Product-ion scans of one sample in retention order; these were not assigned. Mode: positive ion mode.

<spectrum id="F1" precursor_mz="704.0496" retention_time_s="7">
<productMz>540.3285 543.1760 643.9291 644.0122 645.0178</productMz>
<abundance>47 43 52 999 155</abundance>
</spectrum>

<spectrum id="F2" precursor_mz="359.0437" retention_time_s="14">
<productMz>96.9228 114.8941 189.0639 199.9902 232.8943 255.0345 257.0402 268.9855 269.0477 270.0505 271.0667 301.0388 315.0572 359.0455</productMz>
<abundance>78 58 40 122 47 47 66 36 225 50 46 84 52 999</abundance>
</spectrum>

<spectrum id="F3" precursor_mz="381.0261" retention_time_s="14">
<productMz>112.8969 164.9303 198.8665 199.9888 203.0542 206.8911 254.8028 255.0308 264.8488 268.8531 333.0568 335.0039 337.0349 381.0273</productMz>
<abundance>371 78 85 157 999 95 70 90 132 90 80 87 149 814</abundance>
</spectrum>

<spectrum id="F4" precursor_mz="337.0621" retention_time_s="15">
<productMz>96.9209 132.0034 160.0359 175.0460 178.0105 203.0779 204.0248 205.0246 221.0871 233.0488 247.0754 249.0769 279.0590 337.0628</productMz>
<abundance>12 23 9 17 22 34 106 9 15 29 20 9 54 999</abundance>
</spectrum>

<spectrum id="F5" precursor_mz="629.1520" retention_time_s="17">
<productMz>315.0825 337.0623 338.0662 629.1558</productMz>
<abundance>124 999 117 77</abundance>
</spectrum>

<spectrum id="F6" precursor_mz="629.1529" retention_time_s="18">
<productMz>315.0821 337.0625 338.0648 629.1522</productMz>
<abundance>126 999 124 52</abundance>
</spectrum>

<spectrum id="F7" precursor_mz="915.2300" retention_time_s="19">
<productMz>315.0806 331.0535 332.0574 333.0512 337.0626 623.1359 624.1356 625.1369 629.1522</productMz>
<abundance>68 999 86 92 148 400 92 55 64</abundance>
</spectrum>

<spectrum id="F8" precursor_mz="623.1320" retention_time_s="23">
<productMz>287.0552 305.0638 331.0484 332.0490 349.0549 393.9700 415.9699 455.9856 475.9921 477.9889 540.0085 558.0175 623.1374</productMz>
<abundance>113 59 999 113 139 72 82 92 106 224 466 109 489</abundance>
</spectrum>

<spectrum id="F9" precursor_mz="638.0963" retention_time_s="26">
<productMz>132.0675 160.0646 293.0992 294.1064 331.0556 332.0526 337.0640 345.0510 347.0254 348.0262 389.9763 472.9100 520.0798 586.0411</productMz>
<abundance>77 227 999 291 61 143 45 56 129 127 82 54 75 82</abundance>
</spectrum>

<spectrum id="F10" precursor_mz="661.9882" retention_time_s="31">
<productMz>182.0385 253.7329 314.9816 315.0807 359.0390 368.9975 373.0634 465.0161 553.0618 561.8787 605.8883 622.0289 659.9879 661.9904</productMz>
<abundance>105 124 105 999 152 98 89 111 101 95 117 450 977 136</abundance>
</spectrum>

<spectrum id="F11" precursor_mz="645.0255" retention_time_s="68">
<productMz>288.9238 385.0724 421.9505 430.7633 455.3675 468.8770 470.9230 490.8058 514.8984 544.8142 577.0154</productMz>
<abundance>290 449 405 333 999 304 507 333 348 261 348</abundance>
</spectrum>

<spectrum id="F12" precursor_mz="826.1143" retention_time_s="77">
<productMz>107.9640 188.0695 205.0986 421.4260 582.9581 603.7582 622.0252 623.0245 624.0202 640.9716 644.0014 644.0342 672.7086 681.3671</productMz>
<abundance>88 79 467 81 90 74 999 88 81 116 88 74 90 97</abundance>
</spectrum>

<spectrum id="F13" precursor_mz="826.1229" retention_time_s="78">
<productMz>188.0703 205.0950 206.0997 432.8493 477.9796 540.0006 622.0291 623.0361 692.9661 694.9495 715.2513 743.9354</productMz>
<abundance>192 219 51 59 45 97 999 56 53 56 51 47</abundance>
</spectrum>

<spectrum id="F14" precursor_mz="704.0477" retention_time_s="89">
<productMz>84.0787 410.9901 465.9812 496.6634 644.0083 645.0211 645.9888 649.9379 654.9377</productMz>
<abundance>72 55 69 42 999 153 92 40 46</abundance>
</spectrum>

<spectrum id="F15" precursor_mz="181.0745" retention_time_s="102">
<productMz>97.9695 110.9626 113.9642 141.9608 144.9909 159.9685 181.0744</productMz>
<abundance>77 68 148 316 103 216 999</abundance>
</spectrum>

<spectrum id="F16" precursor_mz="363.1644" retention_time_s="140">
<productMz>80.9449 212.9387 254.9590 305.1720 345.0368 346.0656 361.2352 363.1648</productMz>
<abundance>65 72 125 93 78 93 177 999</abundance>
</spectrum>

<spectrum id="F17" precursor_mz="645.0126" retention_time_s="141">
<productMz>83.0203 184.8513 304.9451 324.9729 340.8181 468.9725 531.8163 546.8663 552.7607 555.7870 555.8217 566.0001 610.9987 645.0221</productMz>
<abundance>411 329 447 376 352 259 305 317 341 294 317 376 270 999</abundance>
</spectrum>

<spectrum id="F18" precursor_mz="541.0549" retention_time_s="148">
<productMz>108.0473 118.0261 156.0102 177.9749 271.0318 272.0339 273.0269 307.8443 326.9880 373.0435 412.0045 424.9658 427.0982 533.0056</productMz>
<abundance>68 73 131 57 999 84 165 68 95 57 81 66 63 63</abundance>
</spectrum>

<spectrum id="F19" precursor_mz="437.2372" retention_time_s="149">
<productMz>80.9470 163.0055 232.9843 263.1468 267.0680 271.0960 293.9155 299.0166 333.8801 338.0280 344.9577 350.6951 394.1452 437.2376</productMz>
<abundance>51 74 111 64 82 68 47 86 64 62 74 72 78 999</abundance>
</spectrum>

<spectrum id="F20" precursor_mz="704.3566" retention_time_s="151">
<productMz>109.0299 172.0665 186.0768 198.1253 204.0881 274.0981 434.8915 452.3742 465.2452 542.3152 558.2409 616.9941 644.0175 645.0224</productMz>
<abundance>64 73 186 62 127 66 67 75 84 86 66 66 999 101</abundance>
</spectrum>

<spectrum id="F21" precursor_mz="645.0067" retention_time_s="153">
<productMz>161.0141 232.9849 418.8177 446.7642 456.8668 466.7825 472.7792 472.8842 523.9291 544.8969 561.5646 576.8654 583.8716 645.0060</productMz>
<abundance>289 272 316 210 245 237 298 210 263 307 351 289 245 999</abundance>
</spectrum>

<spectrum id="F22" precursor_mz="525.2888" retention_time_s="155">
<productMz>223.0647 225.0789 336.8778 346.1108 354.9932 358.1089 373.0234 393.1142 424.8258 441.4892 475.0332 517.2651 521.8303 525.2911</productMz>
<abundance>38 37 28 33 33 22 30 38 27 55 38 30 38 999</abundance>
</spectrum>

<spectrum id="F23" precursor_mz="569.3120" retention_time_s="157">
<productMz>125.0660 170.9264 219.0911 282.0512 336.8844 421.0473 444.8764 451.0964 453.9110 462.9417 476.9831 538.2524 547.0822 569.3168</productMz>
<abundance>35 48 75 57 44 45 32 34 48 52 44 37 51 999</abundance>
</spectrum>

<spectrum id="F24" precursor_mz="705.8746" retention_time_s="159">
<productMz>120.0867 200.1060 265.9878 271.1429 308.1984 484.2143 491.7815 493.9448 514.8578 643.9515 644.0110 645.0138 645.8651 647.0129</productMz>
<abundance>91 60 59 64 71 71 84 59 60 95 999 218 66 77</abundance>
</spectrum>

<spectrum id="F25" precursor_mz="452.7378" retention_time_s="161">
<productMz>149.1029 196.9200 209.1644 226.1926 259.8829 263.1491 313.1708 326.2862 336.2276 337.2531 342.8904 370.7043 435.3385 436.3315</productMz>
<abundance>188 221 448 441 201 999 227 260 234 195 234 208 999 279</abundance>
</spectrum>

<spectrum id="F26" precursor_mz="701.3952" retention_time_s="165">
<productMz>147.0785 178.1181 445.9826 455.9707 485.0528 516.9385 519.8251 559.8448 571.3077 644.0073 645.0305 648.4214 661.5242 701.3888</productMz>
<abundance>66 95 72 68 57 57 88 104 72 983 95 66 102 999</abundance>
</spectrum>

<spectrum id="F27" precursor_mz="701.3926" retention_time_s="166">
<productMz>339.0354 404.2383 505.2149 515.2089 520.9111 556.7249 597.9288 602.0243 640.7493 644.0161 644.9388 646.0143 665.1600 701.4031</productMz>
<abundance>74 65 84 81 77 57 57 60 81 999 53 60 72 230</abundance>
</spectrum>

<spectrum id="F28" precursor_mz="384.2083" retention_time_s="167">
<productMz>181.0630 182.9085 264.8916 303.0291 307.0546 309.9553 331.2105 373.7130 381.7083 384.2058</productMz>
<abundance>75 45 43 91 86 88 101 171 65 999</abundance>
</spectrum>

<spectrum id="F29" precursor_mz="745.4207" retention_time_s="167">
<productMz>126.0560 323.0449 396.9858 397.8609 444.8607 464.7858 512.8940 610.8505 620.8722 622.0246 644.0129 650.7828 688.0132 745.4191</productMz>
<abundance>96 99 96 77 71 74 96 77 93 77 118 77 96 999</abundance>
</spectrum>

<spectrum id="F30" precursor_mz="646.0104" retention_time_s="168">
<productMz>237.0842 350.9155 352.8788 391.7559 440.8204 502.8649 504.9559 523.9485 564.9438 598.9458 610.0042 629.2089 635.6323 644.0059</productMz>
<abundance>69 89 87 89 67 107 82 87 62 67 87 59 64 999</abundance>
</spectrum>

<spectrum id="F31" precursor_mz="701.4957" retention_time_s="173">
<productMz>175.0298 322.9203 492.0344 498.0013 522.8466 547.0133 568.8274 588.8729 631.8038 644.0137 644.9997 673.4243 698.3851 701.4944</productMz>
<abundance>56 46 77 42 73 79 56 46 100 810 112 98 52 999</abundance>
</spectrum>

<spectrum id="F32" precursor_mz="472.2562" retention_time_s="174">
<productMz>89.0582 101.0598 160.9024 221.0493 232.1289 270.9068 281.1208 299.1252 318.9548 353.0855 373.2450 450.2109 451.4342 472.2574</productMz>
<abundance>92 65 60 94 105 78 63 89 65 63 94 81 81 999</abundance>
</spectrum>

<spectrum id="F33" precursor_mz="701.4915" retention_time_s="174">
<productMz>350.2343 362.8707 520.8961 524.9133 538.7551 540.9937 542.7899 544.8584 599.8908 636.7577 644.0098 645.0234 656.7470 701.4901</productMz>
<abundance>43 84 55 53 49 47 53 43 49 63 999 151 51 388</abundance>
</spectrum>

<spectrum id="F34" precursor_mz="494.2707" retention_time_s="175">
<productMz>165.1021 177.1127 246.0063 301.1158 333.0654 372.8896 399.0710 418.0086 436.4960 442.9046 454.9857 457.2409 465.8625 494.2698</productMz>
<abundance>108 97 66 73 114 114 66 90 142 83 55 83 69 999</abundance>
</spectrum>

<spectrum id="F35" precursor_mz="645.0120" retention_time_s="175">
<productMz>285.1231 292.2090 379.9899 392.8806 422.8701 447.8958 492.8375 516.4832 521.3614 564.9071 574.9839 642.3326 643.2840 645.0164</productMz>
<abundance>278 288 402 319 329 381 309 463 659 391 350 319 319 999</abundance>
</spectrum>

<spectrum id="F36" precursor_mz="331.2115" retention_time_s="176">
<productMz>126.0463 193.1033 198.0738 201.9514 239.9862 265.0559 271.0904 283.1176 301.1129 307.2154 310.9431 323.8425 329.1625 331.2070</productMz>
<abundance>95 129 68 116 60 74 63 139 87 66 68 79 50 999</abundance>
</spectrum>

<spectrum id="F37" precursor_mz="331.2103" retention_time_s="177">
<productMz>157.0716 186.9720 223.9832 233.0847 241.1025 247.0823 248.0762 255.0834 287.0355 302.0212 308.8847 312.1096 329.1055 331.2122</productMz>
<abundance>79 62 64 86 133 64 67 69 91 89 69 94 81 999</abundance>
</spectrum>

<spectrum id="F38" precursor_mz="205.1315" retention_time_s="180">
<productMz>141.9811 163.0065 177.1952 178.1198 196.1303 205.1339</productMz>
<abundance>30 34 29 173 50 999</abundance>
</spectrum>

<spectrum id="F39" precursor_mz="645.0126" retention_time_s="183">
<productMz>83.0224 131.0718 266.1592 342.8941 369.0215 413.2900 436.9327 446.9449 469.2765 588.3156 588.9048 599.2571 612.2938 633.9476</productMz>
<abundance>622 641 641 490 999 622 547 773 565 641 603 603 678 697</abundance>
</spectrum>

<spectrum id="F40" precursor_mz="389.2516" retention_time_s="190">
<productMz>83.0236 175.1492 184.0803 255.1281 270.9957 291.1232 306.9650 311.0710 313.0273 325.0790 329.9529 335.9722 344.9759 389.2509</productMz>
<abundance>91 51 119 89 111 89 83 104 94 63 111 126 89 999</abundance>
</spectrum>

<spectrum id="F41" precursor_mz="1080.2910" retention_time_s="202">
<productMz>179.0362 217.0742 256.0869 274.0890 275.0908 292.1038 599.5326 676.9606 719.1333 1008.1858 1047.9943 1061.9818 1074.9653 1078.0898</productMz>
<abundance>244 177 232 999 205 535 192 189 300 186 180 177 205 183</abundance>
</spectrum>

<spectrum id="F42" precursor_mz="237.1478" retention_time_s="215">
<productMz>152.9752 202.9995 215.0025 230.8941 237.1438</productMz>
<abundance>49 95 72 121 999</abundance>
</spectrum>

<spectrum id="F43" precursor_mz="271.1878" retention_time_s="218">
<productMz>187.0816 194.1586 195.1417 210.9476 216.8868 226.2544 271.1892</productMz>
<abundance>46 55 140 36 39 43 999</abundance>
</spectrum>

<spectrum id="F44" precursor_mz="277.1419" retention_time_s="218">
<productMz>184.8997 202.0457 204.8465 219.0564 275.2789 277.1435</productMz>
<abundance>55 155 78 61 52 999</abundance>
</spectrum>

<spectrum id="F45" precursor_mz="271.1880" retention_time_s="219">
<productMz>195.1398 205.9762 210.9626 224.9416 225.1665 228.9353 251.2027 255.1658 256.2551 271.1872</productMz>
<abundance>54 65 45 52 32 46 45 60 27 999</abundance>
</spectrum>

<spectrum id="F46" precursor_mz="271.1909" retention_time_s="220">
<productMz>106.0867 156.9556 173.0574 200.9906 205.8968 207.0963 221.9112 233.1635 242.8994 253.1952 256.2661 271.1888</productMz>
<abundance>52 88 39 41 68 41 58 39 38 60 47 999</abundance>
</spectrum>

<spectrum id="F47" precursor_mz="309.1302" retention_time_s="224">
<productMz>203.1763 214.8713 227.9111 248.7947 250.1441 269.1323 305.0175 307.1761 309.1321</productMz>
<abundance>47 41 23 31 50 70 63 37 999</abundance>
</spectrum>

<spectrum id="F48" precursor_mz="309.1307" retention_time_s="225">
<productMz>135.0021 200.8558 225.9166 231.9104 282.9636 309.1352</productMz>
<abundance>86 82 79 51 42 999</abundance>
</spectrum>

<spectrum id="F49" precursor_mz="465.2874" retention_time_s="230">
<productMz>141.0189 165.0901 191.1089 192.1108 205.1221 245.1538 271.2411 285.1825 287.2019 288.2050 289.2115 381.1538 445.2239 463.2331</productMz>
<abundance>382 180 785 164 512 344 186 162 999 505 186 120 210 320</abundance>
</spectrum>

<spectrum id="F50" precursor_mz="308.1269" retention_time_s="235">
<productMz>116.9180 159.0266 171.0054 176.9494 184.0703 201.0099 203.0342 259.1325 263.1569 270.1901 278.3033 293.2020 302.8949 308.1279</productMz>
<abundance>72 77 104 64 136 67 64 69 59 144 64 88 88 999</abundance>
</spectrum>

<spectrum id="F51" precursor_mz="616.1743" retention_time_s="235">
<productMz>212.9139 351.9597 391.9626 394.1122 416.8550 499.1676 548.9909 555.1316 557.1212 557.1740 558.1710 564.3222 613.0811 616.1739</productMz>
<abundance>121 180 193 134 124 166 147 173 150 144 196 163 170 999</abundance>
</spectrum>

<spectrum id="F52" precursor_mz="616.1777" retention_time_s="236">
<productMz>83.0202 175.1350 204.9758 232.9236 248.9781 272.9129 331.1880 491.1768 493.0414 509.1851 557.1545 574.0580 614.1818 616.1752</productMz>
<abundance>89 84 77 79 75 73 93 82 73 68 313 68 68 999</abundance>
</spectrum>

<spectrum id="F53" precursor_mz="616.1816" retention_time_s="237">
<productMz>234.1216 267.9320 288.0088 309.9602 347.9718 348.3480 349.9619 441.4041 457.0508 466.9568 488.8543 514.7969 576.1031 616.1752</productMz>
<abundance>84 84 74 93 71 119 80 102 74 74 80 93 76 999</abundance>
</spectrum>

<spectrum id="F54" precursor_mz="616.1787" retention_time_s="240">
<productMz>80.9495 162.9989 164.9620 330.0187 331.9700 358.0681 475.9964 498.1544 527.7389 557.1654 592.2001 597.2231 599.2710 616.1729</productMz>
<abundance>144 133 180 155 188 137 133 151 112 379 123 130 119 999</abundance>
</spectrum>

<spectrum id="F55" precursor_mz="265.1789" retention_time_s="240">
<productMz>148.9025 184.9523 191.9678 199.0565 227.0592 237.2417 265.1800</productMz>
<abundance>74 51 70 109 74 90 999</abundance>
</spectrum>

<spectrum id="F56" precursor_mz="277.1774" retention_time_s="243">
<productMz>135.0761 148.9578 156.8941 194.9349 197.9187 202.9646 218.9650 219.0976 222.9442 237.1421 252.9053 255.9688 277.1764</productMz>
<abundance>51 95 102 70 51 73 70 109 112 68 95 95 999</abundance>
</spectrum>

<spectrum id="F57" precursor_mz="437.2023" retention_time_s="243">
<productMz>225.0359 238.9104 250.8705 262.7638 270.8683 365.9767 366.0441 375.8293 389.7293 394.8250 399.2180 399.7866 414.0191 414.2906</productMz>
<abundance>372 465 511 744 999 767 836 511 883 488 836 744 651 651</abundance>
</spectrum>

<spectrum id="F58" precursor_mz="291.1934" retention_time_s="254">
<productMz>139.0378 179.1496 193.9124 227.9846 258.8869 279.0460 291.1925</productMz>
<abundance>63 68 92 65 99 44 999</abundance>
</spectrum>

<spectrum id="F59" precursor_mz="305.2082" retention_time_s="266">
<productMz>111.1129 174.0185 212.2365 230.8708 237.1981 245.1561 275.1133 279.9077 303.3110 305.2096</productMz>
<abundance>49 66 51 41 100 31 66 63 65 999</abundance>
</spectrum>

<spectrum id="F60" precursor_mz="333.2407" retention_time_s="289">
<productMz>132.0137 157.9868 205.8936 249.8851 308.9079 329.7808 333.2397</productMz>
<abundance>97 68 54 63 117 46 999</abundance>
</spectrum>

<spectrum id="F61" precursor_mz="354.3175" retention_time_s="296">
<productMz>77.0055 99.0614 117.0690 130.9956 135.0819 217.9222 238.1881 293.2591 295.2829 313.2864 319.2610 331.3038 332.3064 354.3163</productMz>
<abundance>242 256 218 166 121 162 121 204 204 190 149 999 349 429</abundance>
</spectrum>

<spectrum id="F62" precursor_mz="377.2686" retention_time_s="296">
<productMz>139.9900 201.9406 240.9664 259.2022 312.0320 313.1330 330.8253 337.2125 337.8777 348.9928 359.2543 363.3136 375.2937 377.2665</productMz>
<abundance>91 121 82 118 101 104 78 114 91 163 118 98 202 999</abundance>
</spectrum>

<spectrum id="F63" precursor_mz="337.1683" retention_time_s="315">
<productMz>165.0204 182.9952 185.0104 189.0071 191.0024 193.0539 225.0452 227.0308 228.0626 235.0910 248.1114 281.0805 335.1463 337.1666</productMz>
<abundance>139 218 121 212 188 133 260 136 139 115 139 115 272 999</abundance>
</spectrum>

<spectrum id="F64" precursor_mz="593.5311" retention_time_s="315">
<productMz>245.2296 279.2350 283.2697 308.1559 311.9849 344.3120 362.1668 526.5914 550.9655 575.5299 576.5286 589.4855 590.4243 593.5264</productMz>
<abundance>94 91 118 97 105 97 164 91 102 99 129 94 132 999</abundance>
</spectrum>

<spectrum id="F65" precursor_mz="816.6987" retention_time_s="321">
<productMz>104.1087 184.0739 185.0798 325.1329 335.8060 429.2950 449.3650 641.2767 661.5880 667.7419 685.3398 813.6866 814.6194 814.6797</productMz>
<abundance>46 999 230 50 52 56 56 47 56 50 78 148 56 120</abundance>
</spectrum>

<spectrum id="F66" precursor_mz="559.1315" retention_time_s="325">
<productMz>170.9975 215.1380 223.0628 279.2344 281.1760 282.1787 283.1961 301.2107 302.2193 357.0686 373.0993 451.6579 557.3891 559.1344</productMz>
<abundance>65 51 81 64 57 53 68 115 50 93 51 57 197 999</abundance>
</spectrum>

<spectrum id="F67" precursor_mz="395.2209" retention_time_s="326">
<productMz>158.9954 189.0006 199.0032 313.1701 331.1780 333.1725 349.1860 350.1940 351.1988 367.1963 369.1693 369.1968 372.2045 393.3489</productMz>
<abundance>244 154 201 382 999 212 705 230 225 583 143 554 315 140</abundance>
</spectrum>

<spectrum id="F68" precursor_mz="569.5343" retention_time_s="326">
<productMz>162.9052 176.9689 203.1434 285.1381 311.3165 331.2568 505.9795 535.3434 549.4620 552.5022 555.1732 566.3849 567.2411 569.5322</productMz>
<abundance>82 61 62 65 61 64 64 56 60 58 56 57 68 999</abundance>
</spectrum>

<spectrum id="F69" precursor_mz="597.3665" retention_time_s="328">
<productMz>167.1474 203.1720 279.2360 337.1809 357.2124 373.1841 375.1931 391.2013 392.1906 393.1862 487.1502 551.1740 595.3471 595.5480</productMz>
<abundance>144 130 114 178 109 186 109 999 178 295 120 109 178 558</abundance>
</spectrum>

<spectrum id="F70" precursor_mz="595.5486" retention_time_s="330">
<productMz>125.1355 307.2604 311.2977 325.2546 339.1834 380.1818 388.1994 391.1936 393.1919 553.2434 557.4459 559.4791 561.4887 595.5460</productMz>
<abundance>148 124 130 118 130 136 223 229 179 142 263 247 142 999</abundance>
</spectrum>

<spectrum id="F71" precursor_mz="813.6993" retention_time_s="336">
<productMz>184.0739 185.0750 284.8137 475.2042 756.1066 811.6720</productMz>
<abundance>999 65 45 41 50 42</abundance>
</spectrum>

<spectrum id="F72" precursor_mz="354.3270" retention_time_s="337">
<productMz>77.0051 89.0421 99.1203 106.0635 107.0484 137.0551 157.1434 158.9930 184.9844 313.2901 315.2937 331.3030 332.3038 349.3136</productMz>
<abundance>130 107 98 84 84 105 88 91 86 235 86 999 515 144</abundance>
</spectrum>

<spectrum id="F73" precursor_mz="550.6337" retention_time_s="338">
<productMz>109.0991 123.1115 177.9793 178.1122 189.0059 223.1681 243.1802 295.1075 314.0589 337.1519 385.2466 515.2629 534.4194 550.6266</productMz>
<abundance>103 118 194 91 93 88 115 86 93 86 88 86 108 999</abundance>
</spectrum>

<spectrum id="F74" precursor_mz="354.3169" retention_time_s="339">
<productMz>77.0052 95.0173 99.0617 113.0808 127.0972 129.0740 165.0937 169.1399 313.3036 331.3052 332.3125 333.3077 349.3139 354.3187</productMz>
<abundance>147 210 180 207 198 171 171 198 597 999 252 198 192 564</abundance>
</spectrum>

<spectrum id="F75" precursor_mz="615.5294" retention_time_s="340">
<productMz>170.9901 196.0676 281.2479 296.2300 299.2664 331.1148 331.2750 335.2165 356.0233 383.2944 434.6843 484.7382 557.6429 613.4513</productMz>
<abundance>291 395 268 477 999 283 328 686 336 268 298 291 261 753</abundance>
</spectrum>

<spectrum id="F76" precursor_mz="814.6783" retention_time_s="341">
<productMz>120.9985 184.0735 185.0818 341.3116 419.8287 610.4358 716.9359 814.6902</productMz>
<abundance>44 999 44 42 40 54 51 55</abundance>
</spectrum>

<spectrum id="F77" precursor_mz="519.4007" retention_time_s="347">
<productMz>210.0829 214.1170 223.0487 239.1621 250.1900 265.1697 303.2345 304.2181 310.9503 377.2680 459.5222 516.0491 517.3875 519.4015</productMz>
<abundance>106 98 93 846 93 98 180 106 98 126 136 98 360 999</abundance>
</spectrum>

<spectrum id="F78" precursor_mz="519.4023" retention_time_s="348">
<productMz>87.0450 102.0695 137.0983 182.0483 239.1613 240.1642 303.2066 303.2347 306.9147 317.9821 408.8157 461.3046 517.3842 519.4052</productMz>
<abundance>114 190 133 120 999 126 123 408 133 133 171 120 326 610</abundance>
</spectrum>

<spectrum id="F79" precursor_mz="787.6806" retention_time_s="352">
<productMz>184.0506 184.0751 185.0794 300.0620 337.2256 482.9954 485.4015 535.7361 601.4495 617.4822 619.4475 619.4955 620.3970 714.6113</productMz>
<abundance>110 999 137 91 86 115 91 94 126 343 94 123 86 99</abundance>
</spectrum>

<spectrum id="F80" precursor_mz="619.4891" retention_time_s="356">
<productMz>267.9384 339.2541 349.9674 351.9601 373.9598 395.9745 411.9759 413.9688 455.9866 477.9911 540.0046 558.0146 617.4725 619.4896</productMz>
<abundance>98 206 50 129 52 55 58 72 101 125 343 141 416 999</abundance>
</spectrum>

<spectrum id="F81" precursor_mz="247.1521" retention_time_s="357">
<productMz>107.0615 124.0526 124.0875 125.0886 148.0845 153.1131 163.9627 166.1201 189.1162 206.1425 208.1113 217.8803 240.8725</productMz>
<abundance>47 69 999 60 63 77 73 63 105 65 50 47 110</abundance>
</spectrum>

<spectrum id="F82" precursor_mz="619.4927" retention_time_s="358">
<productMz>274.9350 284.8119 289.9472 290.9247 309.9506 339.2507 393.9778 413.9757 455.9799 477.9831 540.0044 558.0048 617.4702 619.4899</productMz>
<abundance>39 47 59 38 50 145 50 43 50 39 156 53 110 999</abundance>
</spectrum>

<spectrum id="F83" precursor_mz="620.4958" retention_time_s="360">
<productMz>210.9156 245.9390 287.9443 310.9395 339.2517 340.2528 393.9750 427.8122 455.9839 477.9853 540.0081 541.0169 558.0167 620.4950</productMz>
<abundance>269 298 248 218 449 290 319 218 445 290 999 252 760 781</abundance>
</spectrum>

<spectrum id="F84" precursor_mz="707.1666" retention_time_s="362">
<productMz>80.9505 184.0703 300.0619 342.7609 355.0770 357.0627 371.0969 372.1153 373.1035 431.0916 447.1147 704.5319 704.8849 707.1707</productMz>
<abundance>37 30 33 33 39 85 76 32 46 79 66 41 35 999</abundance>
</spectrum>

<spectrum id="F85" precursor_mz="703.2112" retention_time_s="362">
<productMz>223.0655 267.0004 281.0504 297.0787 298.0804 299.0608 355.0709 356.0756 359.0318 371.1015 372.1093 429.0875 430.0870 445.1209</productMz>
<abundance>329 416 432 239 162 262 999 315 331 594 143 228 236 212</abundance>
</spectrum>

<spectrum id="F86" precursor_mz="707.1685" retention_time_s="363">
<productMz>223.0657 225.0676 282.0467 299.0670 356.0791 357.0711 371.1071 372.1168 373.1028 431.0841 447.1173 448.1298 630.5306 707.1656</productMz>
<abundance>22 21 23 26 58 64 54 34 42 20 32 22 28 999</abundance>
</spectrum>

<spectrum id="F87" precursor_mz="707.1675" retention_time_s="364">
<productMz>169.0556 223.0626 355.0793 356.0826 357.0602 365.1073 371.1183 371.8239 446.1326 447.1175 507.6608 644.0096 703.3318 707.1666</productMz>
<abundance>26 36 37 28 32 27 61 28 35 62 30 29 32 999</abundance>
</spectrum>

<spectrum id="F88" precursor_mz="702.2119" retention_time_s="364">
<productMz>225.0428 281.0520 285.0094 297.0849 299.0687 355.0685 359.0199 366.2119 371.0993 402.7281 429.0908 430.0818 445.1263 469.4336</productMz>
<abundance>150 232 135 241 132 999 126 141 689 129 400 229 319 193</abundance>
</spectrum>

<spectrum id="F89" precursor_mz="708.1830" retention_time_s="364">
<productMz>236.1608 240.8702 284.8075 301.1894 308.8331 371.1525 400.9645 445.0287 448.1360 454.7480 522.8975 534.5460 578.6989 654.5729</productMz>
<abundance>599 762 599 890 817 599 581 762 708 563 744 636 999 599</abundance>
</spectrum>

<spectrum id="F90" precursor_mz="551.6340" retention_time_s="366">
<productMz>279.9010 282.2742 284.8043 286.3142 295.2704 298.3475 299.0583 310.3106 329.7297 354.1074 383.3280 395.3640 489.4577 551.6282</productMz>
<abundance>169 201 169 206 206 291 169 185 227 174 169 201 153 999</abundance>
</spectrum>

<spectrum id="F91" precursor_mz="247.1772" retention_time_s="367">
<productMz>124.0870 125.0995 128.9617 165.1121 173.0572 206.1408</productMz>
<abundance>999 41 65 61 81 120</abundance>
</spectrum>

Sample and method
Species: Homo sapiens
Acquired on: maXis
Study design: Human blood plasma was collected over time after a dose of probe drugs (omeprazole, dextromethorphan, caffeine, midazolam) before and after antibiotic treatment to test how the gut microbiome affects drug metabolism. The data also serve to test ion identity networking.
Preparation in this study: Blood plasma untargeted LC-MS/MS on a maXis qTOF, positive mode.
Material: blood plasma
Clinical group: after antibiotics
Time: 000 min after dosing
Treatment: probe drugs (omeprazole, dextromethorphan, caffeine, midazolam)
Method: LC-MS/MS positive mode maXis
Study: INN - Drug Metabolism Blood
Tags: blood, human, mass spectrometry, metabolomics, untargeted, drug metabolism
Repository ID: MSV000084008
